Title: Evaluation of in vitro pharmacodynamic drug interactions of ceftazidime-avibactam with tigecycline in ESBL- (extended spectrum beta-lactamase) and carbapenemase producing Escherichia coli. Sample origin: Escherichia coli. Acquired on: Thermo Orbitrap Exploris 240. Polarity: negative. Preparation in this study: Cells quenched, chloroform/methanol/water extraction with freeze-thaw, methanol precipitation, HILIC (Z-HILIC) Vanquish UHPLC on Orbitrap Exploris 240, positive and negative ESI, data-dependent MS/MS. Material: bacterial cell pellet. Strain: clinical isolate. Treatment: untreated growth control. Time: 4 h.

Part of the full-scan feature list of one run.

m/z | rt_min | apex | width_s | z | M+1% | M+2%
278.1161 | 19.74 | 8.0e4 | 8 | - | - | -
253.1210 | 19.74 | 7.9e4 | 3 | - | - | -
181.0522 | 19.74 | 7.7e4 | 3 | - | - | -
109.0409 | 19.76 | 1.5e6 | 5 | - | - | -
91.0303 | 19.76 | 1.3e6 | 4 | - | - | -
107.0364 | 19.76 | 1.2e6 | 3 | - | - | -
145.0522 | 19.76 | 1.0e6 | 3 | - | - | -
171.0679 | 19.76 | 9.0e5 | 15 | - | - | -
132.0569 | 19.76 | 8.7e5 | 4 | - | - | -
186.0788 | 19.76 | 6.6e5 | 13 | - | - | -
130.0412 | 19.76 | 6.2e5 | 4 | - | - | -
120.0569 | 19.76 | 5.6e5 | 9 | - | - | -
133.0522 | 19.76 | 4.9e5 | 4 | - | - | -
118.0412 | 19.76 | 4.8e5 | 4 | - | - | -
131.0365 | 19.76 | 4.6e5 | 3 | - | - | -
121.0521 | 19.76 | 3.8e5 | 4 | - | - | -
147.0678 | 19.76 | 3.2e5 | 4 | - | - | -
173.0835 | 19.76 | 3.1e5 | 15 | - | - | -
150.0675 | 19.76 | 3.0e5 | 5 | - | - | -
122.0362 | 19.76 | 2.9e5 | 3 | - | - | -
110.0361 | 19.76 | 2.9e5 | 3 | - | - | -
138.0675 | 19.76 | 2.3e5 | 3 | - | - | -
116.0256 | 19.76 | 2.2e5 | 5 | - | - | -
177.0784 | 19.76 | 2.2e5 | 15 | - | - | -
144.0569 | 19.76 | 2.2e5 | 5 | - | - | -
96.0568 | 19.76 | 2.1e5 | 3 | - | - | -
162.0675 | 19.76 | 2.0e5 | 15 | - | - | -
134.0726 | 19.76 | 1.9e5 | 9 | - | - | -
184.0631 | 19.76 | 1.9e5 | 8 | - | - | -
161.0835 | 19.76 | 1.9e5 | 9 | - | - | -
90.0099 | 19.76 | 1.8e5 | 3 | - | - | -
108.0569 | 19.76 | 1.8e5 | 5 | - | - | -
104.0256 | 19.76 | 1.7e5 | 3 | - | - | -
146.0726 | 19.76 | 1.6e5 | 3 | - | - | -
160.0519 | 19.76 | 1.2e5 | 15 | - | - | -
169.0522 | 19.76 | 1.1e5 | 9 | - | - | -
158.0474 | 19.76 | 9.7e4 | 12 | - | - | -
134.0600 | 19.76 | 9.0e4 | 4 | - | - | -
142.0413 | 19.76 | 7.9e4 | 8 | - | - | -
117.0207 | 19.76 | 7.6e4 | 3 | - | - | -
89.0146 | 19.76 | 7.4e4 | 8 | - | - | -
61.0182 | 19.78 | 2.0e6 | 8 | - | - | -
171.8321 | 19.78 | 1.6e5 | 21 | - | - | -
109.0408 | 19.85 | 1.6e6 | 4 | - | - | -
107.0364 | 19.85 | 1.4e6 | 4 | - | - | -
132.0569 | 19.85 | 9.9e5 | 3 | - | - | -
130.0412 | 19.85 | 7.1e5 | 3 | - | - | -
131.0365 | 19.85 | 5.3e5 | 3 | - | - | -
66.0098 | 19.85 | 4.2e5 | 3 | - | - | -
96.0568 | 19.85 | 2.7e5 | 3 | - | - | -
116.0256 | 19.85 | 2.6e5 | 3 | - | - | -
90.0099 | 19.85 | 2.5e5 | 3 | - | - | -
200.0943 | 19.85 | 2.3e5 | 6 | - | - | -
210.0787 | 19.85 | 2.2e5 | 6 | 1 | 13 | -
104.0256 | 19.85 | 2.0e5 | 6 | - | - | -
114.9364 | 19.85 | 1.8e5 | 3 | - | - | -
237.0896 | 19.85 | 1.6e5 | 6 | - | - | -
190.0736 | 19.85 | 1.6e5 | 7 | - | - | -
173.0471 | 19.85 | 1.3e5 | 6 | - | - | -
239.1052 | 19.85 | 1.3e5 | 6 | - | - | -
211.0739 | 19.85 | 1.2e5 | 6 | - | - | -
191.0941 | 19.85 | 9.0e4 | 11 | - | - | -
117.0207 | 19.85 | 8.1e4 | 3 | - | - | -
73.0296 | 19.86 | 9.0e5 | 4 | - | - | -
214.1100 | 19.86 | 7.6e4 | 6 | - | - | -
145.0521 | 19.89 | 9.9e5 | 3 | - | - | -
133.0521 | 19.89 | 5.6e5 | 6 | - | - | -
118.0412 | 19.89 | 5.2e5 | 6 | - | - | -
134.0599 | 19.89 | 1.2e5 | 3 | - | - | -
110.0442 | 19.89 | 7.3e4 | 6 | - | - | -
136.8633 | 19.90 | 8.0e4 | 3 | - | - | -
90.0098 | 19.94 | 2.2e5 | 4 | - | - | -
117.0207 | 19.94 | 8.5e4 | 7 | - | - | -
73.0296 | 19.98 | 9.6e5 | 6 | - | - | -
